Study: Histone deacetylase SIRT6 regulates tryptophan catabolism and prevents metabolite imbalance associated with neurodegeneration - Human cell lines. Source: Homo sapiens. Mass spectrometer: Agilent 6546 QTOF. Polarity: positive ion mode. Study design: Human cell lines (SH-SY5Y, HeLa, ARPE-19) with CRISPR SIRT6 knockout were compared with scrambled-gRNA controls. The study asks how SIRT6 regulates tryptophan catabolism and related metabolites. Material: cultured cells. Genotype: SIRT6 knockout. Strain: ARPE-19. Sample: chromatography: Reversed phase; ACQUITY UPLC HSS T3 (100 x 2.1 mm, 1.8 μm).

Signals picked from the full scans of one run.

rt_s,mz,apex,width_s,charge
400,283.175,1.6e5,5,-
402,192.069,3.4e5,6,1
402,214.050,2.6e5,5,1
404,786.164,1.4e6,5,1
404,348.070,1.1e6,6,1
404,439.101,1.0e6,5,1
404,413.141,3.8e5,5,1
404,381.527,3.4e5,5,3
404,808.145,3.0e5,6,1
404,571.786,1.9e5,5,2
404,451.198,1.7e5,5,2
404,901.388,1.6e5,5,1
405,708.367,1.7e5,6,-
405,826.260,1.7e5,6,-
405,708.510,1.6e5,6,-
406,322.176,2.1e5,5,-
407,958.947,2.5e5,5,3
407,822.242,2.2e5,5,-
407,822.099,2.0e5,5,-
407,822.386,1.9e5,5,-
407,958.780,1.7e5,5,3
409,709.936,8.7e6,6,1
409,828.091,8.6e6,6,1
409,710.079,8.4e6,6,1
409,710.222,6.4e6,6,1
409,709.792,6.3e6,6,1
409,828.425,6.0e6,6,1
409,827.923,5.9e6,6,3
409,710.365,4.0e6,6,-
409,993.506,3.3e6,6,1
409,993.706,3.2e6,6,1
409,993.906,2.5e6,6,1
409,709.648,2.4e6,6,1
409,993.305,2.4e6,6,1
409,621.319,2.4e6,6,1
409,621.444,2.3e6,6,-
409,827.755,2.3e6,6,-
409,710.507,2.2e6,6,-
409,828.757,2.1e6,6,-
409,621.569,1.8e6,6,-
409,621.193,1.7e6,6,2
409,994.107,1.6e6,6,-
409,993.104,9.6e5,6,-
409,621.068,6.8e5,6,1
409,621.820,5.7e5,6,-
409,244.154,5.6e5,6,1
409,831.752,3.9e5,6,3
409,621.945,3.2e5,6,-
409,998.101,3.1e5,6,-
409,997.900,3.1e5,6,1
409,831.585,3.0e5,6,3
409,168.174,3.0e5,6,-
409,998.301,2.6e5,6,-
409,997.700,2.3e5,6,1
409,998.501,1.6e5,6,-
410,442.146,3.1e5,6,-
410,221.577,1.9e5,6,-
411,790.576,6.9e5,6,-
411,789.908,3.8e5,5,1
411,592.808,3.5e5,6,2
411,948.489,3.3e5,6,-
411,593.184,3.1e5,6,1
411,678.067,2.6e5,6,1
411,948.690,2.1e5,5,-
412,677.494,1.2e6,6,-
412,677.638,1.1e6,6,-
412,790.242,1.1e6,6,-
412,677.351,8.0e5,6,1
412,790.075,7.8e5,5,3
412,677.781,6.9e5,6,-
412,677.924,4.7e5,6,-
412,948.088,4.6e5,6,1
412,948.289,4.3e5,6,-
412,592.933,4.2e5,6,-
412,593.059,3.9e5,6,-
412,677.207,3.8e5,6,1
412,947.888,3.7e5,6,1
415,706.084,1.0e7,6,1
415,706.228,1.0e7,6,1
415,823.597,9.3e6,6,1
415,706.370,7.6e6,6,1
415,705.941,7.5e6,6,1
415,823.429,6.6e6,6,3
415,823.931,6.6e6,6,1
415,706.513,4.7e6,6,-
415,617.949,3.6e6,6,1
415,988.113,3.6e6,6,1
415,988.314,3.5e6,6,1
415,618.074,3.5e6,6,-
415,705.796,2.9e6,6,1
415,987.912,2.7e6,6,1
415,988.514,2.7e6,6,1
415,618.199,2.6e6,6,-
415,617.823,2.6e6,6,2
415,706.656,2.6e6,6,-
415,823.261,2.5e6,6,-
415,824.264,2.2e6,6,-
415,988.714,1.7e6,6,-
415,987.711,1.1e6,6,-
415,617.697,1.1e6,6,1
415,618.449,7.4e5,6,-
415,618.574,4.2e5,6,-
415,549.399,3.8e5,6,-
415,549.511,3.5e5,6,-
415,992.508,3.2e5,6,-
415,549.287,3.1e5,6,3
415,992.708,3.0e5,8,-
415,992.909,2.4e5,6,-
415,992.307,2.3e5,6,-
415,593.905,1.7e5,6,-
415,549.733,1.6e5,6,-
417,864.035,3.8e5,8,1
417,863.891,3.8e5,8,1
417,864.177,3.8e5,8,1
417,864.320,3.2e5,8,1
417,160.042,3.2e5,5,-
417,863.748,3.1e5,8,1
417,864.463,2.4e5,8,1
417,863.604,2.2e5,9,1
417,178.053,2.1e5,5,-
417,756.281,2.0e5,8,1
417,756.156,2.0e5,8,2
417,756.031,1.9e5,8,2
419,865.750,4.1e5,8,1
419,865.606,3.0e5,9,1
420,245.186,9.3e5,5,1
420,866.037,4.9e5,8,1
420,865.894,4.7e5,8,1
420,866.180,4.4e5,8,1
420,866.323,3.7e5,8,1
420,866.465,3.0e5,8,1
421,130.159,1.9e6,5,1
421,869.030,2.0e5,10,-
422,349.183,4.4e5,5,1
422,869.175,3.6e5,9,-
422,344.227,1.7e5,5,-
422,913.473,1.6e5,9,1
422,913.616,1.6e5,9,1
422,913.329,1.6e5,10,1
424,869.463,8.3e5,9,-
424,869.318,5.4e5,9,-
424,760.905,1.6e5,9,-
425,870.037,2.2e6,6,1
425,869.894,2.1e6,8,1
425,870.180,2.1e6,6,1
425,869.750,1.8e6,8,1
425,870.323,1.7e6,6,1
425,870.466,1.3e6,6,1
425,869.607,1.3e6,8,1
425,761.408,4.7e5,6,1
425,761.533,4.2e5,6,1
425,761.283,4.1e5,8,2
425,761.157,3.7e5,8,2
425,761.032,2.6e5,8,1
425,761.908,2.1e5,6,-
426,457.111,5.7e5,5,1
427,153.138,2.1e5,5,-
429,246.170,4.3e6,5,1
429,873.183,2.3e5,10,-
430,873.758,7.0e5,8,1
430,873.615,7.0e5,8,1
430,873.901,6.7e5,8,1
430,874.043,6.0e5,8,-
430,873.471,5.8e5,8,1
430,874.186,5.1e5,8,-
430,873.328,4.0e5,8,-
430,874.328,3.7e5,8,-
432,773.329,2.0e5,5,1
435,171.099,1.2e6,6,1
435,149.117,3.0e5,5,1
436,246.170,3.1e6,5,1
436,393.209,3.6e5,6,1
436,265.154,3.3e5,5,1
436,388.253,1.8e5,6,1
437,174.022,4.3e5,6,1
439,245.186,4.0e6,5,1
444,171.099,5.1e5,5,1
445,362.241,1.1e6,5,1
445,340.259,3.7e5,5,1
446,266.138,4.9e5,6,1
448,437.235,3.3e5,5,1
448,377.145,2.9e5,5,1
448,257.099,2.1e5,5,-
448,432.279,1.6e5,5,1
450,245.186,1.1e6,5,1
451,209.128,2.3e5,6,1
454,140.068,1.8e5,30,-
456,180.065,7.8e5,5,1
456,481.261,2.5e5,5,1
456,202.047,1.9e5,5,1
458,175.034,2.4e5,9,1
460,335.108,2.7e7,6,1
460,357.087,1.1e6,6,1
460,258.170,2.3e5,6,1
463,260.131,3.5e5,6,1
463,180.102,2.5e5,5,-
463,202.083,1.9e5,5,1
463,203.139,1.7e5,6,-
464,525.287,1.9e5,5,1
466,334.222,6.1e5,5,-
466,279.170,2.2e5,5,1
468,219.112,2.9e5,5,1
469,304.211,3.6e5,6,1
473,81.520,1.7e5,66,-
473,260.185,1.6e5,6,-
474,140.068,1.9e5,24,1
474,120.055,1.9e5,5,-
475,174.112,2.1e5,5,1
478,281.095,6.7e5,5,1
478,279.170,2.2e5,8,1
478,210.110,1.6e5,5,-
479,830.508,1.8e5,9,-
479,276.126,1.7e5,5,-
479,766.700,1.7e5,10,-
479,766.777,1.6e5,10,-
480,381.100,5.7e5,5,2
481,260.185,2.0e5,5,-
483,845.225,2.0e5,11,-
483,845.154,1.9e5,11,-
483,845.297,1.9e5,11,-
483,788.945,1.7e5,11,-
483,910.165,1.7e5,11,-
483,845.082,1.6e5,11,-
483,845.369,1.6e5,11,-
484,194.081,5.9e6,5,1
484,216.063,1.7e6,5,1
484,232.037,3.9e5,5,-
484,409.136,3.1e5,5,-
484,76.039,3.1e5,5,-
485,991.252,7.1e5,18,1
485,991.189,7.1e5,16,-
485,991.314,6.9e5,18,1
485,991.126,6.4e5,16,1
485,991.377,6.1e5,16,1
485,991.063,5.6e5,15,2
485,991.439,5.3e5,16,1
485,933.001,4.7e5,15,-
485,932.942,4.6e5,16,-
485,933.061,4.5e5,16,1
485,932.884,4.3e5,16,-
485,991.000,4.1e5,14,2
485,933.120,4.0e5,16,1
485,933.178,3.5e5,14,1
485,932.823,3.4e5,16,-
485,933.237,2.8e5,15,1
485,990.936,2.3e5,15,1
485,932.765,2.3e5,14,-
485,933.296,2.1e5,14,1
485,881.279,1.9e5,14,-
485,881.224,1.9e5,15,-
485,881.168,1.8e5,16,-
485,991.689,1.8e5,15,1
485,881.112,1.6e5,15,-
486,991.627,2.4e5,15,1
486,174.112,1.7e5,5,-
489,272.185,1.7e5,5,-
493,272.131,3.4e5,5,1
495,204.123,2.0e5,10,1
496,260.185,7.8e5,5,1
498,304.211,2.3e5,8,1
501,321.598,4.3e5,6,2
501,198.127,2.7e5,5,1
504,291.116,7.6e5,5,1
508,130.159,3.7e5,5,-
516,309.128,1.7e7,6,1
516,331.108,1.4e6,6,1
516,639.227,1.1e6,5,1
516,617.245,4.5e5,5,1
516,347.082,3.5e5,6,1
518,355.063,1.7e6,5,1
520,353.118,2.0e7,8,1
520,375.098,1.3e6,6,1
520,705.224,5.3e5,5,1
520,727.206,4.8e5,5,1
520,391.072,3.1e5,6,1
520,683.216,2.1e5,5,1
521,335.105,1.4e6,5,1
523,384.235,1.6e5,5,-
530,218.211,3.0e5,6,-
540,185.115,7.4e6,5,1
540,163.133,2.6e6,5,1
540,180.159,5.1e5,5,-
540,107.070,2.8e5,5,-
540,201.088,2.4e5,5,-
541,160.042,7.9e5,5,1
541,357.087,6.5e5,5,1
541,335.105,5.8e5,5,1
541,691.185,3.1e5,5,-
547,988.588,2.8e5,10,1
547,988.647,2.6e5,10,1
547,988.824,2.1e5,10,1
547,988.470,2.1e5,10,1
547,988.883,1.7e5,10,1
548,988.706,2.7e5,10,1
548,988.529,2.4e5,10,1
548,988.765,2.4e5,10,1
548,933.834,1.6e5,10,1
554,229.141,2.2e5,5,-
560,241.068,1.6e6,6,1
560,236.112,4.9e5,6,1
560,159.065,4.0e5,6,-
560,257.042,2.7e5,6,-
563,456.125,1.7e6,6,1
564,332.242,3.4e5,5,1
568,288.216,2.4e5,5,-
569,207.099,3.3e5,5,-
572,456.125,4.0e5,6,1
572,669.203,3.0e5,5,1
578,161.096,3.7e5,5,1
582,328.193,2.3e5,8,1
592,425.137,3.8e5,6,1
592,246.242,1.6e5,5,-
593,144.138,1.6e5,6,-
598,528.179,1.4e6,5,1
598,550.161,1.1e6,5,1
598,353.116,3.5e5,5,1
598,566.134,1.6e5,5,1
604,687.214,4.1e5,5,1
613,335.106,5.8e6,5,1
613,357.088,5.4e6,5,1
613,691.186,3.7e6,5,1
613,160.043,1.7e6,5,1
613,373.061,9.6e5,5,1
613,176.070,4.1e5,5,1
613,352.132,4.1e5,5,1
613,380.163,3.8e5,5,1
613,494.140,1.8e5,4,-
618,360.274,2.6e5,6,1
619,528.179,4.8e5,5,1
619,687.214,4.7e5,6,1
619,550.161,2.1e5,5,1
622,266.172,9.7e5,5,1
622,244.190,9.0e5,5,1
627,144.138,2.3e5,5,-
640,687.214,1.7e5,6,1
644,299.110,1.7e5,6,-
648,213.146,5.2e5,5,1
659,343.295,2.5e5,5,1
669,207.135,5.8e5,5,1
669,345.086,3.1e5,6,1
669,185.153,2.2e5,5,1
673,227.125,4.6e5,5,1
679,233.104,2.9e5,5,1
679,256.180,1.8e5,5,1
679,228.149,1.6e5,5,-
688,158.154,8.1e5,6,1
689,172.169,2.4e6,6,1
689,272.258,3.9e5,5,1
698,158.154,9.7e5,5,1
703,271.187,1.8e5,6,-
714,657.233,1.9e5,170,1
718,309.130,4.7e5,6,1
722,172.169,5.4e5,5,1
732,258.279,1.9e5,6,1
734,304.299,2.8e5,6,1
746,768.537,2.1e5,4,-
747,398.241,3.8e6,6,1
747,393.286,3.4e6,6,1
747,421.317,3.2e6,6,1
747,376.259,1.0e6,6,1
747,773.492,1.0e6,4,1
747,414.215,4.6e5,6,1
761,186.185,2.4e5,5,-
763,153.127,2.3e5,10,1
765,209.190,1.2e6,10,1
765,90.507,7.3e5,149,-
765,191.179,4.0e5,10,1
766,91.504,2.8e5,154,-
772,111.020,2.1e5,138,1
775,184.985,1.6e5,154,-
785,284.331,8.5e5,8,1
803,214.216,5.9e5,6,1
808,140.068,4.3e5,130,1
810,64.016,5.9e6,378,-
816,64.026,2.9e5,273,-
816,279.159,2.3e5,5,-
821,65.019,1.6e5,446,-
825,312.362,6.8e5,10,1
827,347.125,2.0e5,6,1
828,370.201,2.1e5,5,1
828,790.557,1.6e5,195,-
836,313.234,3.1e5,11,1
836,336.310,1.8e5,13,1
843,243.135,1.6e5,16,1
851,105.042,1.7e5,382,-
872,219.174,1.7e5,5,1
874,281.172,1.8e6,5,1
874,259.190,5.9e5,5,1
874,304.248,3.7e5,5,1
882,144.982,5.0e5,182,1
882,60.044,4.0e5,292,-
882,124.087,1.7e5,137,1
884,301.140,2.8e5,6,1
884,279.159,1.8e5,6,1
884,324.216,1.6e5,6,1
891,256.263,3.5e5,5,1
892,270.242,9.0e5,6,1
919,425.214,5.4e5,5,1
919,448.289,3.9e5,5,1
929,644.493,1.9e5,13,1
